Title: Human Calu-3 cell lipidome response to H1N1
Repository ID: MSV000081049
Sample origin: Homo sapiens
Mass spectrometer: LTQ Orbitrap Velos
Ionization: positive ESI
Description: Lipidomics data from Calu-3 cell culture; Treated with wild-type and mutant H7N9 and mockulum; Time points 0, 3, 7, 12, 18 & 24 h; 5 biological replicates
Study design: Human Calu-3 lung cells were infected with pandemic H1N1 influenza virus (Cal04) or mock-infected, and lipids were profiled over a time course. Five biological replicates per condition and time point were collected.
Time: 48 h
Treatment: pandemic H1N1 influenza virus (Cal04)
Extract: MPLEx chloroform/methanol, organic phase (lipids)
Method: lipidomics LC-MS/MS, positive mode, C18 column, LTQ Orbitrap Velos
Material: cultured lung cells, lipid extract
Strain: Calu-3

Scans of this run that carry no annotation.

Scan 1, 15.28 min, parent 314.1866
105.123: 3 | 129.061: 2 | 193.146: 2 | 205.054: 4 | 219.037: 67 | 229.008: 2 | 236.145: 5 | 272.073: 3 | 279.182: 3 | 296.249: 19 | 297.129: 100

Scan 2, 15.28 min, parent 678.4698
121.063: 37 | 131.069: 6 | 133.084: 100 | 135.078: 7 | 147.078: 26 | 149.094: 11 | 163.109: 7 | 165.088: 24 | 177.109: 11 | 184.070: 5 | 209.114: 6 | 247.202: 89 | 273.217: 5 | 291.227: 63

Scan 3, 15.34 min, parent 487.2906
319.105: 20 | 375.167: 100 | 431.228: 14

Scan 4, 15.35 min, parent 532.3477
319.105: 4 | 375.166: 100 | 431.228: 88 | 487.289: 33 | 532.345: 6

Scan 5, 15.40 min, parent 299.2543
142.091: 5 | 182.167: 10 | 183.129: 11 | 194.181: 7 | 199.122: 19 | 206.113: 5 | 207.150: 7 | 219.092: 12 | 220.085: 58 | 221.085: 100 | 239.020: 5 | 253.240: 8 | 281.253: 26 | 282.313: 5

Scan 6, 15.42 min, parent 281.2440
125.095: 6 | 167.212: 7 | 179.226: 6 | 181.155: 9 | 189.180: 8 | 197.156: 5 | 207.131: 13 | 215.092: 5 | 221.088: 7 | 222.021: 5 | 235.196: 5 | 245.276: 51 | 263.152: 100 | 264.142: 7

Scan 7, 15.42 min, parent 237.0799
105.032: 2 | 116.966: 82 | 134.977: 11 | 152.987: 3 | 195.033: 100 | 237.080: 6

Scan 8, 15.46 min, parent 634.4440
121.063: 19 | 131.068: 7 | 133.084: 100 | 147.078: 11 | 149.094: 5 | 163.109: 4 | 165.089: 26 | 177.109: 24 | 191.103: 4 | 209.114: 10 | 247.202: 50 | 273.217: 8 | 291.228: 78 | 335.252: 5

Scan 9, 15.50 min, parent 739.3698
253.034: 26 | 459.019: 8 | 530.567: 5 | 545.350: 100 | 618.253: 6 | 654.201: 8 | 659.401: 4 | 676.206: 4 | 679.202: 11 | 681.483: 7 | 695.151: 4 | 720.893: 8 | 721.614: 10 | 722.430: 10

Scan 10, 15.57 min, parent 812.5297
207.991: 52 | 292.301: 3 | 528.228: 3 | 605.588: 53 | 627.598: 30 | 645.652: 5 | 714.681: 40 | 725.493: 67 | 727.138: 4 | 732.577: 3 | 751.642: 6 | 794.330: 7 | 795.540: 100 | 796.143: 3

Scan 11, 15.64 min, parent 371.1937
83.120: 4 | 129.067: 5 | 158.980: 43 | 165.030: 6 | 211.039: 7 | 215.038: 100 | 241.193: 4 | 259.131: 12 | 271.090: 2 | 315.095: 7 | 328.999: 10 | 353.187: 8 | 355.065: 7

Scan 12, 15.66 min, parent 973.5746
263.063: 3 | 319.137: 10 | 375.162: 46 | 431.318: 41 | 487.265: 100 | 946.368: 2 | 973.562: 2

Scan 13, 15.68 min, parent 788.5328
184.128: 16 | 503.283: 5 | 507.318: 4 | 529.365: 5 | 603.699: 100 | 668.301: 5 | 725.479: 8 | 728.395: 5 | 744.797: 5 | 756.423: 6 | 763.297: 6 | 770.477: 6 | 771.516: 34 | 774.293: 5

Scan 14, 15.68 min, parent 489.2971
184.070: 8 | 263.044: 5 | 264.046: 10 | 265.048: 8 | 319.104: 20 | 320.108: 55 | 321.111: 49 | 375.167: 10 | 376.170: 58 | 377.172: 100 | 433.232: 3

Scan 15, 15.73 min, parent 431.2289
98.983: 63 | 208.950: 13 | 210.947: 7 | 263.043: 8 | 319.105: 54 | 375.166: 100

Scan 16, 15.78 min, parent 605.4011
93.069: 12 | 95.084: 100 | 97.100: 65 | 107.084: 8 | 109.100: 71 | 111.115: 24 | 121.099: 42 | 123.115: 28 | 135.115: 38 | 137.130: 13 | 149.130: 17 | 247.239: 13 | 265.249: 36 | 267.264: 10

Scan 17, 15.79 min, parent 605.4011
265.279: 7 | 267.284: 3 | 509.328: 3 | 546.380: 19 | 547.350: 100 | 562.295: 2 | 586.847: 3 | 587.572: 6 | 588.461: 4

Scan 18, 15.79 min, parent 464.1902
102.054: 20 | 111.019: 29 | 117.008: 47 | 147.019: 22 | 163.049: 24 | 171.135: 60 | 193.059: 40 | 227.019: 19 | 257.030: 100 | 258.032: 35 | 270.238: 43 | 324.177: 19 | 354.187: 25 | 408.100: 48

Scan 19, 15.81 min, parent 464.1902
198.026: 4 | 227.146: 3 | 257.031: 19 | 258.083: 5 | 296.153: 5 | 404.090: 11 | 407.355: 18 | 408.222: 12 | 422.145: 3 | 426.465: 3 | 432.110: 3 | 433.122: 5 | 446.389: 10 | 447.218: 100

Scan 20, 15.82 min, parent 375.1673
263.043: 45 | 319.105: 100 | 375.167: 56

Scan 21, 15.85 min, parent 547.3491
487.282: 47 | 488.317: 9 | 491.302: 6 | 529.299: 19 | 530.360: 100 | 531.229: 3 | 538.530: 5

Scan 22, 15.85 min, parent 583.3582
97.075: 69 | 124.009: 6 | 134.098: 5 | 252.005: 5 | 263.033: 9 | 297.126: 5 | 314.825: 4 | 340.286: 5 | 449.140: 10 | 525.245: 100 | 527.176: 8 | 543.246: 9 | 565.191: 6

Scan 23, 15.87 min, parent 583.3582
303.149: 3 | 377.296: 3 | 509.033: 5 | 523.358: 5 | 525.333: 100 | 526.279: 3 | 527.292: 4 | 539.443: 3 | 542.114: 3 | 543.100: 4 | 565.335: 21 | 566.344: 7 | 567.301: 4 | 575.919: 3

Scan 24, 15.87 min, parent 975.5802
263.043: 9 | 264.046: 5 | 319.105: 38 | 320.108: 29 | 321.111: 8 | 375.167: 95 | 376.170: 100 | 377.172: 34 | 431.228: 8 | 432.231: 11 | 433.234: 5

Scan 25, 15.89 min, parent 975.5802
263.106: 5 | 263.983: 3 | 319.087: 10 | 320.093: 8 | 321.202: 3 | 375.185: 47 | 376.161: 45 | 377.157: 16 | 431.247: 36 | 432.232: 41 | 433.286: 18 | 487.322: 60 | 488.317: 100 | 489.301: 56

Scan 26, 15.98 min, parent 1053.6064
565.564: 20 | 567.274: 20 | 584.123: 9 | 991.217: 15 | 997.485: 100 | 998.474: 36

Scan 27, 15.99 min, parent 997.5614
376.162: 4 | 453.205: 5 | 454.214: 7 | 458.549: 3 | 460.216: 3 | 479.230: 3 | 504.308: 4 | 509.272: 55 | 510.275: 100 | 511.099: 17 | 511.278: 48 | 619.188: 3 | 823.637: 3 | 844.366: 3

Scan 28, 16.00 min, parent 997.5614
509.250: 85 | 510.323: 100 | 511.322: 59 | 512.209: 2 | 940.561: 14 | 941.494: 5 | 979.707: 6

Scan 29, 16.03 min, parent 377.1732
263.043: 7 | 264.047: 24 | 265.048: 33 | 319.103: 3 | 320.108: 35 | 321.111: 100 | 377.173: 77

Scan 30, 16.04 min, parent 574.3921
431.286: 7 | 447.315: 13 | 448.465: 5 | 455.430: 7 | 487.307: 100 | 488.007: 9 | 519.224: 6 | 530.388: 7 | 532.516: 6 | 539.433: 5 | 547.087: 18 | 556.793: 13 | 557.716: 8 | 565.731: 33

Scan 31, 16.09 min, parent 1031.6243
152.987: 7 | 180.055: 6 | 220.118: 6 | 373.823: 6 | 503.151: 8 | 547.184: 9 | 563.223: 7 | 646.028: 5 | 662.021: 5 | 919.363: 34 | 920.354: 14 | 965.185: 5 | 975.427: 100 | 976.430: 43

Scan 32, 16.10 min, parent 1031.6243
488.281: 2 | 527.247: 2 | 918.529: 7 | 919.458: 12 | 974.495: 49 | 975.565: 100 | 976.538: 36 | 977.272: 4 | 1013.652: 4

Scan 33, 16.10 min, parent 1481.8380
626.182: 4 | 860.722: 2 | 883.512: 4 | 939.715: 7 | 994.362: 2 | 995.622: 100 | 996.582: 6 | 1013.757: 3 | 1034.867: 6 | 1302.130: 5 | 1425.812: 44

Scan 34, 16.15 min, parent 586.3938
261.101: 8 | 415.191: 5 | 431.162: 7 | 440.411: 7 | 487.322: 81 | 525.222: 8 | 526.266: 77 | 527.224: 11 | 528.347: 11 | 531.224: 8 | 541.859: 6 | 545.181: 49 | 568.490: 30 | 569.503: 100

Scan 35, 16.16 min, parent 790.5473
294.366: 7 | 397.357: 6 | 531.484: 7 | 605.634: 100 | 672.865: 6 | 692.119: 5 | 702.635: 9 | 732.096: 12 | 734.397: 7 | 754.543: 11 | 758.899: 9 | 772.368: 30 | 773.719: 31 | 781.335: 9

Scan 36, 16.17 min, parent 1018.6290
99.050: 2 | 319.085: 3 | 375.154: 7 | 431.213: 3 | 447.676: 2 | 484.583: 2 | 531.253: 100 | 532.256: 90 | 571.190: 16 | 589.193: 3 | 593.556: 3 | 628.418: 3 | 643.351: 2 | 658.686: 3

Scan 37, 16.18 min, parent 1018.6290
531.306: 100 | 532.306: 98 | 571.373: 15 | 572.291: 6 | 658.580: 3 | 834.400: 3 | 841.393: 4 | 857.684: 3 | 955.679: 3 | 973.568: 3 | 987.494: 5 | 1000.762: 6 | 1002.074: 6 | 1018.617: 29

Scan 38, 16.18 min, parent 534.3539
319.106: 8 | 320.108: 17 | 321.110: 13 | 375.167: 18 | 376.170: 77 | 377.173: 100 | 432.232: 10 | 433.234: 21 | 478.122: 2 | 489.303: 2

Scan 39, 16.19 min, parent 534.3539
432.362: 7 | 433.251: 20 | 488.309: 14 | 489.309: 100

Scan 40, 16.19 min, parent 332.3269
119.084: 85 | 212.234: 33 | 332.327: 100

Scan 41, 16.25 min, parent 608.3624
267.247: 16 | 388.176: 15 | 463.302: 33 | 469.268: 15 | 521.231: 15 | 548.265: 24 | 549.426: 64 | 550.266: 58 | 551.326: 43 | 552.321: 78 | 553.228: 98 | 562.937: 22 | 590.346: 62 | 591.568: 100

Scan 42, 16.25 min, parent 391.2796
149.021: 49 | 161.034: 100 | 167.031: 7 | 175.013: 3 | 179.044: 35 | 193.098: 6 | 241.059: 5 | 313.155: 7 | 335.039: 59

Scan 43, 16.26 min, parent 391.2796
160.946: 19 | 334.962: 100 | 336.075: 4

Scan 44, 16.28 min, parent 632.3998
146.055: 18 | 293.274: 7 | 453.232: 7 | 457.260: 8 | 547.280: 28 | 558.812: 10 | 559.582: 8 | 560.302: 8 | 572.305: 13 | 574.424: 10 | 588.341: 6 | 597.067: 7 | 614.454: 100 | 615.433: 17

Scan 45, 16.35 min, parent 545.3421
183.989: 99 | 185.083: 8 | 211.080: 4 | 423.078: 4 | 481.988: 6 | 484.034: 9 | 485.200: 32 | 487.656: 7 | 509.292: 7 | 523.047: 6 | 526.345: 43 | 527.485: 100 | 532.074: 5 | 536.677: 6

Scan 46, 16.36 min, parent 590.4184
121.063: 25 | 131.068: 5 | 133.084: 100 | 147.078: 14 | 149.094: 7 | 165.089: 34 | 177.109: 27 | 191.104: 5 | 209.114: 15 | 247.202: 47 | 273.217: 7 | 291.228: 80 | 335.253: 5 | 447.252: 5

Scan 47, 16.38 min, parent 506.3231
105.987: 8 | 108.043: 14 | 224.968: 9 | 357.328: 8 | 375.160: 19 | 376.170: 60 | 377.173: 100 | 418.179: 9 | 431.210: 8 | 432.230: 10 | 433.234: 41 | 489.292: 13 | 501.913: 8

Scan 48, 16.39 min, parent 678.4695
121.063: 23 | 131.068: 7 | 133.084: 100 | 135.079: 6 | 147.078: 18 | 149.094: 11 | 163.109: 7 | 165.089: 22 | 177.109: 19 | 193.119: 5 | 209.114: 7 | 247.202: 49 | 273.218: 5 | 291.227: 70

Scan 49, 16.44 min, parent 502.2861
361.272: 100 | 484.315: 11 | 485.374: 22

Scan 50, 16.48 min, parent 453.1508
104.106: 21 | 105.109: 1 | 124.998: 5 | 165.029: 1 | 166.031: 1 | 181.023: 6 | 184.070: 10 | 240.096: 9 | 255.721: 1 | 316.107: 1 | 327.071: 1 | 375.162: 1 | 397.100: 1 | 453.150: 100

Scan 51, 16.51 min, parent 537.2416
281.103: 4 | 282.035: 9 | 327.224: 3 | 453.068: 6 | 454.832: 3 | 477.481: 7 | 479.250: 13 | 481.284: 3 | 496.347: 5 | 504.185: 28 | 519.394: 19 | 520.126: 100 | 520.815: 8 | 528.572: 11

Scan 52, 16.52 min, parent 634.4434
121.063: 22 | 131.068: 6 | 133.084: 100 | 147.078: 13 | 149.094: 8 | 163.109: 5 | 165.089: 24 | 177.110: 21 | 191.103: 4 | 209.114: 10 | 247.202: 43 | 273.217: 6 | 291.228: 74 | 335.255: 5

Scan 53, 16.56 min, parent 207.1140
91.053: 100 | 129.068: 53 | 207.114: 45

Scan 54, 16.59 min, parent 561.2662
165.029: 27 | 175.012: 2 | 231.074: 3 | 339.035: 16 | 353.182: 3 | 395.096: 100 | 451.158: 57

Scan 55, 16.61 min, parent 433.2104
98.983: 100 | 117.008: 14 | 147.018: 7 | 147.115: 4 | 193.098: 6 | 208.950: 14 | 210.947: 19 | 212.942: 2 | 244.994: 5 | 245.018: 2 | 321.024: 11 | 322.909: 2 | 377.086: 28

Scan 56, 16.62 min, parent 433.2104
105.021: 33 | 192.989: 8 | 208.987: 9 | 210.920: 11 | 309.219: 38 | 313.127: 9 | 318.881: 10 | 320.898: 100 | 322.902: 65 | 335.249: 7 | 337.224: 12 | 377.137: 36 | 415.159: 86 | 433.210: 57

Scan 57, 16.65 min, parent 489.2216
376.115: 6 | 377.198: 13 | 402.203: 2 | 420.921: 3 | 429.242: 5 | 431.353: 8 | 432.260: 41 | 433.223: 100 | 443.239: 10 | 444.965: 9 | 470.418: 2 | 471.430: 21 | 472.366: 14 | 480.828: 4

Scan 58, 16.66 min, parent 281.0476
122.090: 3 | 155.116: 14 | 189.039: 4 | 197.184: 4 | 207.042: 3 | 223.219: 4 | 225.103: 4 | 239.093: 5 | 245.295: 14 | 246.099: 9 | 253.189: 6 | 263.218: 100 | 264.296: 8 | 271.772: 4

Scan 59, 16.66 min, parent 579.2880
117.008: 32 | 184.070: 4 | 331.125: 36 | 337.019: 4 | 359.076: 9 | 369.177: 8 | 377.085: 16 | 387.187: 84 | 393.080: 6 | 409.111: 20 | 415.136: 4 | 433.147: 100 | 465.173: 96 | 523.151: 11

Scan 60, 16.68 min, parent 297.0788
91.053: 100 | 95.084: 17 | 105.068: 27 | 109.099: 12 | 129.068: 11 | 167.083: 12 | 169.156: 12 | 181.098: 24 | 193.098: 43 | 205.098: 49 | 219.113: 44 | 261.217: 19 | 279.228: 51 | 281.047: 29

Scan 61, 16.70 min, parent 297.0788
167.042: 3 | 181.088: 5 | 205.102: 3 | 219.059: 42 | 261.248: 5 | 279.218: 47 | 281.054: 100

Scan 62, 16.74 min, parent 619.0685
127.049: 7 | 479.126: 5 | 531.182: 6 | 534.061: 5 | 558.989: 12 | 559.631: 8 | 561.301: 8 | 573.585: 35 | 574.467: 7 | 575.577: 7 | 583.522: 7 | 589.680: 6 | 601.054: 100 | 601.956: 13

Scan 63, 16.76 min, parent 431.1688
159.078: 2 | 215.145: 13 | 223.036: 4 | 241.205: 13 | 243.164: 6 | 271.225: 37 | 279.125: 17 | 319.051: 22 | 320.933: 7 | 335.207: 100 | 353.191: 8 | 375.128: 87

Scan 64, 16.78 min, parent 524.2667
106.049: 4 | 119.084: 4 | 120.964: 56 | 145.996: 8 | 164.006: 76 | 195.000: 5 | 203.176: 7 | 269.222: 4 | 339.284: 7 | 361.269: 59 | 383.250: 65 | 463.214: 4 | 481.225: 100 | 524.263: 7

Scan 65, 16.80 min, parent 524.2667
163.947: 5 | 339.288: 18 | 383.368: 4 | 401.345: 4 | 463.272: 2 | 481.250: 100 | 506.306: 18

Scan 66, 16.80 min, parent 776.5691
93.943: 5 | 117.089: 12 | 133.084: 100 | 135.012: 4 | 165.053: 4 | 177.110: 22 | 184.070: 55 | 240.129: 5 | 255.824: 6 | 292.944: 5 | 421.900: 5 | 620.969: 6 | 699.660: 6

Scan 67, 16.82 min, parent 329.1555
98.983: 13 | 105.068: 4 | 133.063: 6 | 187.109: 100 | 199.108: 6 | 209.093: 8 | 213.124: 6 | 227.140: 11 | 268.259: 10 | 269.186: 17

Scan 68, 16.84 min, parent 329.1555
133.075: 4 | 187.053: 100 | 189.046: 3 | 203.068: 3 | 209.082: 25 | 213.039: 4 | 227.279: 7 | 250.941: 14 | 253.009: 32 | 268.264: 16 | 269.181: 78 | 273.043: 16 | 301.218: 4 | 311.146: 17

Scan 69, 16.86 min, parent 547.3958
121.063: 33 | 122.067: 13 | 133.084: 100 | 134.087: 24 | 165.089: 39 | 166.092: 18 | 167.977: 13 | 177.110: 21 | 209.114: 14 | 247.202: 24 | 248.205: 33 | 291.228: 32 | 292.231: 57 | 404.231: 13

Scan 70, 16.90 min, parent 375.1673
223.097: 3 | 256.282: 12 | 263.099: 5 | 319.102: 100 | 329.280: 2 | 357.360: 9 | 358.204: 3

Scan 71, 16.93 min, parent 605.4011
95.084: 100 | 97.100: 60 | 109.100: 78 | 111.115: 36 | 121.099: 43 | 123.115: 50 | 135.115: 37 | 137.131: 21 | 149.130: 22 | 151.146: 18 | 165.161: 11 | 247.238: 28 | 265.248: 85 | 267.264: 40

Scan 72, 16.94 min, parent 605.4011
265.207: 11 | 267.231: 4 | 464.253: 3 | 520.168: 3 | 531.534: 8 | 545.187: 8 | 546.363: 36 | 547.370: 100 | 561.147: 3 | 569.726: 7 | 575.701: 3 | 587.412: 17 | 588.514: 14 | 596.818: 7

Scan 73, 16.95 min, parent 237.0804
105.032: 3 | 116.967: 100 | 134.977: 9 | 152.987: 3 | 195.033: 48 | 223.061: 7 | 237.077: 41

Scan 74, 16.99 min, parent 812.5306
207.930: 81 | 454.242: 9 | 605.560: 100 | 627.576: 80 | 645.642: 9 | 680.353: 4 | 714.630: 45 | 725.587: 97 | 752.353: 4 | 782.130: 4 | 783.213: 7 | 790.457: 3 | 794.588: 9 | 795.564: 9

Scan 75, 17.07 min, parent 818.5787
418.357: 5 | 492.255: 6 | 536.392: 8 | 632.845: 5 | 633.663: 100 | 664.935: 6 | 730.227: 5 | 731.571: 25 | 733.473: 5 | 736.305: 7 | 773.940: 9 | 800.576: 23 | 801.518: 8 | 809.903: 10

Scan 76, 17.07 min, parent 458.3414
100.111: 4 | 105.032: 4 | 121.063: 100 | 133.084: 96 | 147.079: 15 | 165.088: 96 | 177.109: 18 | 209.114: 38 | 227.124: 5 | 247.202: 32 | 271.148: 8 | 291.227: 48 | 315.176: 80 | 441.310: 5

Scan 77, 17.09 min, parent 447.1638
112.998: 2 | 147.115: 14 | 159.078: 2 | 165.029: 3 | 177.029: 7 | 215.140: 4 | 223.049: 8 | 240.999: 2 | 259.010: 34 | 271.202: 3 | 279.111: 4 | 335.040: 5 | 391.102: 10 | 447.163: 100

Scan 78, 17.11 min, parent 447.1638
141.142: 2 | 177.090: 4 | 215.162: 12 | 222.972: 12 | 241.126: 5 | 258.977: 16 | 271.131: 14 | 279.103: 24 | 289.150: 3 | 335.076: 94 | 390.470: 3 | 391.115: 100 | 429.219: 7 | 430.944: 3

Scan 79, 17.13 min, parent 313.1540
91.093: 16 | 105.041: 15 | 183.021: 14 | 193.174: 29 | 205.084: 57 | 207.105: 45 | 217.175: 26 | 235.045: 73 | 239.180: 18 | 253.151: 20 | 257.266: 15 | 267.235: 22 | 281.186: 18 | 295.117: 100

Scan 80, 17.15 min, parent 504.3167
108.043: 4 | 121.063: 5 | 124.909: 2 | 133.084: 5 | 134.088: 3 | 234.865: 3 | 286.270: 3 | 299.339: 3 | 325.743: 3 | 371.260: 3 | 375.166: 100 | 388.909: 3 | 431.228: 62 | 487.292: 16

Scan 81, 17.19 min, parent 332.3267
91.053: 5 | 119.084: 27 | 136.110: 21 | 212.234: 9 | 240.265: 5 | 290.243: 2 | 332.327: 100

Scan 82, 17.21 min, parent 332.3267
91.100: 14 | 119.076: 38 | 136.147: 75 | 212.266: 100 | 217.180: 7 | 227.067: 5 | 240.271: 26 | 241.227: 4 | 287.215: 6 | 290.330: 53 | 297.297: 7 | 314.268: 33 | 315.214: 34 | 316.298: 7

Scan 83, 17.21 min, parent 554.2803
91.053: 46 | 93.069: 45 | 95.084: 27 | 103.038: 31 | 105.068: 37 | 107.084: 24 | 117.068: 37 | 119.084: 39 | 121.099: 16 | 131.084: 39 | 133.099: 23 | 145.099: 24 | 159.114: 15 | 413.263: 100

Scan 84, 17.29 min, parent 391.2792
71.083: 8 | 113.064: 24 | 148.906: 89 | 166.929: 21 | 193.146: 3 | 260.988: 30 | 279.047: 100 | 313.154: 15 | 335.115: 7 | 355.140: 3 | 373.259: 13 | 374.172: 5

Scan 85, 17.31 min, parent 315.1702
117.038: 100 | 121.026: 2 | 193.048: 18 | 195.020: 18 | 219.079: 5 | 237.057: 3 | 297.107: 21

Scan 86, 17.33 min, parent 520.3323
104.106: 36 | 113.058: 13 | 184.071: 100 | 502.321: 6 | 520.331: 11

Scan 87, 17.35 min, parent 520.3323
183.990: 33 | 315.210: 2 | 373.308: 2 | 462.065: 2 | 475.330: 3 | 502.312: 100 | 503.352: 32

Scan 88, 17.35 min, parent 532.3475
103.038: 5 | 319.105: 14 | 375.167: 100 | 431.228: 29 | 487.293: 3

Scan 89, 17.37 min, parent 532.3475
389.261: 8 | 390.292: 6 | 391.298: 29 | 431.295: 17 | 486.343: 3 | 487.278: 100 | 514.164: 5 | 515.326: 15 | 523.791: 2

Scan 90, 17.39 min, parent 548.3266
184.000: 100 | 185.012: 33 | 405.169: 2 | 409.278: 3 | 488.088: 3 | 489.227: 4 | 491.094: 4 | 493.193: 2 | 503.366: 2 | 507.278: 28 | 530.553: 2 | 531.476: 11 | 532.373: 12 | 540.931: 23

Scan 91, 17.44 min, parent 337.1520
123.160: 12 | 225.121: 10 | 245.264: 11 | 249.281: 8 | 252.214: 8 | 254.875: 12 | 259.167: 14 | 277.088: 61 | 291.288: 18 | 295.248: 17 | 300.314: 9 | 309.249: 11 | 319.238: 100 | 320.283: 22
